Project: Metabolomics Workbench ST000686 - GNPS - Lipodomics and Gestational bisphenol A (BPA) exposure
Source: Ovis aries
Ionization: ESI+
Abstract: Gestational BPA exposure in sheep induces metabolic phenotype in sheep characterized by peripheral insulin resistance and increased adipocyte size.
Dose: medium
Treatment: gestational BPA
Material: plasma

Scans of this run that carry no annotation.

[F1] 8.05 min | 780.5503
x = 780.5533; i = 9999
x = 721.4797; i = 1193
x = 597.4843; i = 772
x = 184.0725; i = 253
x = 264.2680; i = 200
x = 575.5068; i = 176
x = 721.5707; i = 143
x = 146.9811; i = 138
x = 600.6119; i = 100
x = 778.1347; i = 67
x = 602.6254; i = 53

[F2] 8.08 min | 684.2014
x = 684.2037; i = 9999
x = 429.0892; i = 2832
x = 341.0179; i = 1701
x = 355.0703; i = 1400
x = 221.0852; i = 446
x = 281.0507; i = 370
x = 666.6434; i = 366
x = 359.0294; i = 236
x = 266.9991; i = 229
x = 207.0311; i = 220
x = 400.9843; i = 208
x = 295.1053; i = 149
x = 147.0646; i = 133
x = 299.0601; i = 130
x = 682.0052; i = 128
x = 643.5209; i = 114
x = 239.0957; i = 109
x = 648.6280; i = 107

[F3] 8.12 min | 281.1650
x = 151.0280; i = 9999
x = 150.0261; i = 8110
x = 149.0229; i = 5200
x = 207.0905; i = 1216
x = 281.1661; i = 1119
x = 121.0303; i = 709
x = 122.0341; i = 709
x = 206.0882; i = 570
x = 205.0901; i = 551
x = 100.9711; i = 229
x = 65.0449; i = 169
x = 141.0706; i = 166
x = 123.0328; i = 155
x = 100.9790; i = 141
x = 161.0017; i = 133
x = 161.0398; i = 133
x = 152.0853; i = 129
x = 147.1158; i = 127

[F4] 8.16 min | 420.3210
x = 420.3182; i = 9999
x = 411.3120; i = 2207
x = 162.9456; i = 1367
x = 264.2688; i = 1151
x = 411.8163; i = 1111
x = 313.0088; i = 471
x = 222.0206; i = 330
x = 149.0241; i = 325
x = 240.0285; i = 318
x = 403.2317; i = 238
x = 284.9712; i = 225
x = 325.0384; i = 206
x = 180.9547; i = 199
x = 184.0754; i = 198
x = 118.9220; i = 191
x = 256.9638; i = 190
x = 297.0075; i = 153
x = 362.3764; i = 113

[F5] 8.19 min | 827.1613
x = 184.0729; i = 9999
x = 827.1599; i = 4301
x = 768.6067; i = 447
x = 767.6035; i = 379
x = 797.6238; i = 290
x = 809.6909; i = 278
x = 768.5039; i = 193
x = 644.6124; i = 176
x = 768.5603; i = 160
x = 825.0457; i = 157
x = 821.6638; i = 129
x = 781.5620; i = 103
x = 825.0187; i = 102

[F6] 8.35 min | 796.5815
x = 737.5438; i = 9999
x = 184.0729; i = 3875
x = 737.5125; i = 2165
x = 265.2702; i = 2065
x = 591.5732; i = 2026
x = 613.5155; i = 1872
x = 794.0732; i = 1519
x = 613.5717; i = 1402
x = 736.5793; i = 1097
x = 264.2680; i = 1072
x = 616.6277; i = 1038
x = 737.4623; i = 836
x = 634.6354; i = 776
x = 655.6160; i = 774
x = 146.9807; i = 570
x = 615.6281; i = 478

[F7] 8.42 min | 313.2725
x = 313.2733; i = 9999
x = 149.0229; i = 3803
x = 91.0555; i = 2741
x = 205.0847; i = 1254
x = 57.0722; i = 369
x = 257.2471; i = 347
x = 95.0872; i = 332
x = 71.0879; i = 298
x = 239.0673; i = 206
x = 239.2388; i = 206
x = 121.0294; i = 196
x = 109.1023; i = 194
x = 81.0706; i = 140
x = 212.9200; i = 130
x = 210.9298; i = 127
x = 149.0443; i = 122
x = 99.1176; i = 122
x = 111.1161; i = 117

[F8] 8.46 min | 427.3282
x = 427.3280; i = 9999
x = 418.3215; i = 1717
x = 162.9458; i = 1501
x = 264.2661; i = 1193
x = 418.8251; i = 727
x = 185.1183; i = 606
x = 222.0193; i = 351
x = 295.2057; i = 305
x = 240.0283; i = 300
x = 297.2403; i = 278
x = 163.9513; i = 269
x = 406.3358; i = 260
x = 315.2533; i = 258
x = 418.3417; i = 198
x = 356.8810; i = 183
x = 121.1002; i = 178
x = 184.0740; i = 175
x = 265.2685; i = 158

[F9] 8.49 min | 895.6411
x = 895.6404; i = 9999
x = 837.6829; i = 6367
x = 778.6092; i = 1969
x = 654.6181; i = 586
x = 810.5956; i = 475
x = 835.6622; i = 103
x = 834.9710; i = 71
x = 184.0755; i = 67
x = 865.6321; i = 66
x = 845.6729; i = 64
x = 680.6324; i = 64

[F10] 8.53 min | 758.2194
x = 758.2228; i = 9999
x = 281.0508; i = 1730
x = 503.1069; i = 1348
x = 429.0883; i = 1045
x = 341.0179; i = 726
x = 415.0375; i = 629
x = 355.0703; i = 617
x = 184.0727; i = 599
x = 221.0834; i = 373
x = 299.0615; i = 324
x = 147.0651; i = 177
x = 359.0290; i = 155
x = 326.9673; i = 140
x = 207.0309; i = 124
x = 266.9980; i = 93
x = 295.1023; i = 86
x = 149.0440; i = 85
x = 741.1942; i = 82

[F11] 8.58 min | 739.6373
x = 739.6340; i = 9999
x = 680.4987; i = 2446
x = 556.5060; i = 1636
x = 282.2790; i = 667
x = 59.0625; i = 625
x = 722.5162; i = 343
x = 703.5709; i = 324
x = 371.1856; i = 235
x = 679.5814; i = 202
x = 657.5222; i = 178
x = 721.6839; i = 171
x = 603.4778; i = 170
x = 361.2774; i = 163
x = 737.1675; i = 151
x = 335.2320; i = 122
x = 359.2216; i = 105
x = 146.9821; i = 104
x = 485.3562; i = 98

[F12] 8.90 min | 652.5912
x = 652.5887; i = 9999
x = 634.6376; i = 1952
x = 265.2701; i = 315
x = 266.2740; i = 314
x = 264.2680; i = 301
x = 616.6324; i = 139
x = 632.6318; i = 101
x = 585.5610; i = 97
x = 635.6457; i = 90
x = 297.2816; i = 87
x = 592.7797; i = 73
x = 592.3757; i = 73
x = 647.5647; i = 73
x = 635.5884; i = 58
x = 311.2962; i = 51

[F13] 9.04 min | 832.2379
x = 832.2410; i = 9999
x = 355.0699; i = 2467
x = 281.0505; i = 737
x = 773.5089; i = 481
x = 429.0876; i = 464
x = 649.5165; i = 436
x = 221.0836; i = 434
x = 503.1065; i = 420
x = 184.0727; i = 348
x = 415.0358; i = 272
x = 341.0182; i = 265
x = 577.1257; i = 202
x = 299.0616; i = 138
x = 266.9984; i = 113
x = 815.2130; i = 107
x = 295.1022; i = 94
x = 829.5592; i = 92
x = 147.0651; i = 81

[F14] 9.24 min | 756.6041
x = 756.6078; i = 9999
x = 696.5847; i = 3637
x = 337.2414; i = 1913
x = 355.2522; i = 619
x = 397.2933; i = 220
x = 416.3098; i = 142
x = 184.0729; i = 119
x = 373.2630; i = 63
x = 636.5324; i = 63
x = 360.3535; i = 60
x = 415.3027; i = 56
x = 714.5901; i = 55

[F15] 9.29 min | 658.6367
x = 640.6278; i = 9999
x = 658.6462; i = 1863
x = 360.3520; i = 1786

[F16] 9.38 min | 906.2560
x = 906.2592; i = 9999
x = 429.0882; i = 1872
x = 355.0695; i = 1391
x = 341.0175; i = 494
x = 281.0507; i = 385
x = 221.0839; i = 359
x = 624.5054; i = 314
x = 503.1060; i = 202
x = 578.5213; i = 180
x = 650.5203; i = 178
x = 295.1020; i = 147
x = 415.0369; i = 147
x = 604.5390; i = 146
x = 889.2311; i = 143
x = 184.0729; i = 134
x = 577.5190; i = 132
x = 311.2368; i = 126
x = 623.5054; i = 117

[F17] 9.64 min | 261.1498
x = 98.9758; i = 9999
x = 160.0369; i = 3356
x = 140.0017; i = 3180
x = 99.9787; i = 2916
x = 242.9729; i = 2737
x = 141.0052; i = 2127
x = 159.0336; i = 1949
x = 200.9996; i = 1743
x = 140.9616; i = 1585
x = 160.0030; i = 1111
x = 220.0878; i = 1094
x = 200.0603; i = 944
x = 201.0621; i = 747
x = 178.0459; i = 703
x = 177.0431; i = 561
x = 116.9859; i = 494
x = 77.0390; i = 462
x = 173.1322; i = 462

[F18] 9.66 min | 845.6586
x = 845.6631; i = 9999
x = 827.7221; i = 310
x = 743.6169; i = 302
x = 803.6766; i = 185
x = 785.6694; i = 175
x = 184.0707; i = 163
x = 785.6018; i = 151
x = 221.0463; i = 97
x = 785.4351; i = 88
x = 473.3273; i = 80
x = 750.6444; i = 78
x = 813.7812; i = 73
x = 491.3395; i = 64
x = 619.4692; i = 59

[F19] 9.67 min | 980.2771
x = 980.2769; i = 9999
x = 429.0894; i = 1236
x = 503.1079; i = 911
x = 355.0709; i = 745
x = 281.0510; i = 530
x = 341.0167; i = 331
x = 221.0849; i = 291
x = 415.0335; i = 195
x = 299.0600; i = 152
x = 963.2490; i = 122
x = 295.1010; i = 94
x = 977.0990; i = 86
x = 359.0266; i = 85
x = 920.5829; i = 83
x = 920.6758; i = 83
x = 369.1220; i = 71
x = 860.5479; i = 69
x = 725.1605; i = 66

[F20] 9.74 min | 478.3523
x = 88.1123; i = 9999
x = 478.3512; i = 2081
x = 88.0763; i = 1562

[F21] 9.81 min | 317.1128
x = 256.9655; i = 9999
x = 317.1140; i = 8852
x = 274.9732; i = 2145
x = 149.0197; i = 1727
x = 198.9134; i = 1064
x = 98.9735; i = 563
x = 149.0298; i = 230
x = 88.1161; i = 177

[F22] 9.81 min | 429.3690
x = 429.3717; i = 9999
x = 165.0895; i = 2678
x = 163.1112; i = 609
x = 177.0898; i = 428
x = 205.1203; i = 426
x = 149.0950; i = 320
x = 219.1369; i = 295
x = 191.1052; i = 229
x = 411.3627; i = 227
x = 261.1828; i = 192
x = 57.0710; i = 185
x = 233.1528; i = 155
x = 275.2058; i = 139
x = 371.1610; i = 135
x = 187.1103; i = 129
x = 201.1270; i = 129
x = 308.9962; i = 111
x = 317.2502; i = 100

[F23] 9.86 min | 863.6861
x = 863.6868; i = 9999
x = 604.5342; i = 430
x = 603.5387; i = 269
x = 197.0816; i = 229
x = 846.7236; i = 179
x = 744.6226; i = 131
x = 845.7002; i = 105
x = 809.6943; i = 95
x = 809.6600; i = 76
x = 552.5054; i = 75
x = 578.5226; i = 71
x = 235.0969; i = 65
x = 828.7036; i = 65
x = 263.1277; i = 65
x = 580.5531; i = 58
x = 550.4927; i = 56

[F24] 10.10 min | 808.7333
x = 808.7378; i = 9999
x = 184.0722; i = 2444
x = 535.4700; i = 1955
x = 749.5062; i = 1779
x = 549.4864; i = 1774
x = 509.4532; i = 1756
x = 625.5153; i = 1615
x = 537.4850; i = 1408
x = 577.5151; i = 1391
x = 563.5026; i = 1217
x = 551.5008; i = 1056
x = 523.5276; i = 953
x = 521.4521; i = 875
x = 790.7885; i = 814
x = 524.5295; i = 719
x = 523.4730; i = 480
x = 579.5266; i = 467
x = 603.5308; i = 382

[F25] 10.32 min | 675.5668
x = 675.5659; i = 9999
x = 307.2238; i = 1382
x = 640.6266; i = 387
x = 616.1712; i = 312
x = 369.3469; i = 311
x = 657.6547; i = 231
x = 657.6071; i = 207
x = 327.2962; i = 130
x = 307.1629; i = 95
x = 658.6558; i = 92

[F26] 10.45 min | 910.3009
x = 910.3026; i = 9999
x = 607.8525; i = 1983
x = 606.8465; i = 1914
x = 605.8395; i = 1658
x = 906.7622; i = 1590
x = 608.8588; i = 1537
x = 609.8651; i = 1167
x = 610.8702; i = 1110
x = 611.8782; i = 719
x = 612.8809; i = 356
x = 613.8943; i = 173
x = 604.8349; i = 152
x = 906.3348; i = 114
x = 624.4974; i = 107
x = 626.5217; i = 92
x = 907.8610; i = 80
x = 605.5656; i = 80
x = 623.5090; i = 70

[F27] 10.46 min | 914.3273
x = 914.3255; i = 9999
x = 610.8720; i = 3852
x = 609.8649; i = 3183
x = 611.8782; i = 2768
x = 612.8835; i = 1615
x = 613.8902; i = 594
x = 608.8582; i = 324
x = 614.8907; i = 92

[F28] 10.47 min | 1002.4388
x = 1002.4406; i = 9999
x = 920.2847; i = 1155
x = 102.1275; i = 942
x = 917.2581; i = 583
x = 943.7982; i = 507
x = 942.7540; i = 422
x = 937.5612; i = 337
x = 673.5130; i = 285
x = 943.8225; i = 253
x = 985.8230; i = 173
x = 370.3608; i = 159
x = 100.1104; i = 151
x = 924.5239; i = 84

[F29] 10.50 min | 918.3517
x = 918.3516; i = 9999
x = 613.8916; i = 8715
x = 614.8957; i = 950
x = 612.8846; i = 900
x = 611.8896; i = 102

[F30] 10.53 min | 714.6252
x = 369.3512; i = 9999
x = 695.5734; i = 2171
x = 327.2291; i = 602
x = 161.1315; i = 369
x = 147.1163; i = 301
x = 233.2267; i = 273
x = 243.2104; i = 245
x = 247.2390; i = 183
x = 370.3576; i = 169
x = 712.3287; i = 136
x = 259.2417; i = 132
x = 201.1646; i = 125
x = 179.1814; i = 121
x = 149.1344; i = 119
x = 175.1460; i = 116
x = 135.1172; i = 114
x = 193.1950; i = 102

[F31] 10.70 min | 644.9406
x = 644.9420; i = 9999
x = 278.2828; i = 788
x = 262.2492; i = 280
x = 279.2841; i = 263
x = 613.6298; i = 173
x = 133.0876; i = 162

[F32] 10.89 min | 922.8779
x = 922.8739; i = 9999
x = 909.7844; i = 840
x = 623.5834; i = 567
x = 593.5419; i = 486
x = 74.0981; i = 441
x = 592.5367; i = 380
x = 622.5839; i = 341
x = 635.5862; i = 340
x = 634.5837; i = 288
x = 638.6428; i = 240
x = 591.5319; i = 211
x = 621.5758; i = 139
x = 620.5669; i = 117
x = 607.5487; i = 109
x = 625.5129; i = 98
x = 579.5307; i = 90
x = 605.5519; i = 89
x = 603.5341; i = 76

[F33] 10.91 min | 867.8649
x = 580.5375; i = 9999
x = 579.5342; i = 7812
x = 253.2532; i = 297
x = 865.0165; i = 206
x = 566.5215; i = 192
x = 578.6723; i = 167
x = 254.2567; i = 126
x = 565.5193; i = 106

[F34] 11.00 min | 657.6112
x = 657.6140; i = 9999
x = 289.2710; i = 1766
x = 369.3515; i = 1556
x = 370.3536; i = 917
x = 147.1185; i = 130
x = 161.1317; i = 128
x = 287.2709; i = 107
x = 135.1171; i = 99
x = 175.1473; i = 78
x = 243.2078; i = 77
x = 288.2725; i = 76
x = 149.1325; i = 75
x = 215.1800; i = 72
x = 257.2262; i = 58
x = 259.2413; i = 54
x = 229.1919; i = 52

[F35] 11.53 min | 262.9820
x = 262.9815; i = 9999
x = 104.9925; i = 5292
x = 143.0556; i = 2352
x = 132.1389; i = 2134
x = 180.9766; i = 1509
x = 101.9498; i = 1373
x = 101.0088; i = 1081
x = 203.1132; i = 982
x = 162.0075; i = 620
x = 203.0356; i = 615
x = 142.9766; i = 615
x = 206.0864; i = 607
x = 161.0642; i = 606
x = 180.0185; i = 579
x = 82.9980; i = 469
x = 207.0953; i = 463
x = 86.0991; i = 307
x = 235.0857; i = 282

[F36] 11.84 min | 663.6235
x = 663.6270; i = 9999
x = 607.3893; i = 2176
x = 495.2662; i = 2130
x = 551.3265; i = 2069
x = 439.2032; i = 506
x = 526.8929; i = 503
x = 543.9203; i = 292
x = 661.5157; i = 184
x = 525.8950; i = 164
x = 383.1395; i = 149
x = 544.9038; i = 125
x = 327.0839; i = 113
x = 603.9825; i = 110
x = 603.8549; i = 88
x = 661.3193; i = 69
x = 57.0727; i = 68
x = 543.9456; i = 63
x = 542.9293; i = 63

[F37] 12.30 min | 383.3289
x = 301.1404; i = 9999
x = 383.3303; i = 9335
x = 302.1438; i = 553
x = 301.2107; i = 405
x = 81.0712; i = 165
x = 323.2264; i = 144
x = 59.0632; i = 141
x = 104.9914; i = 124
x = 322.9201; i = 103
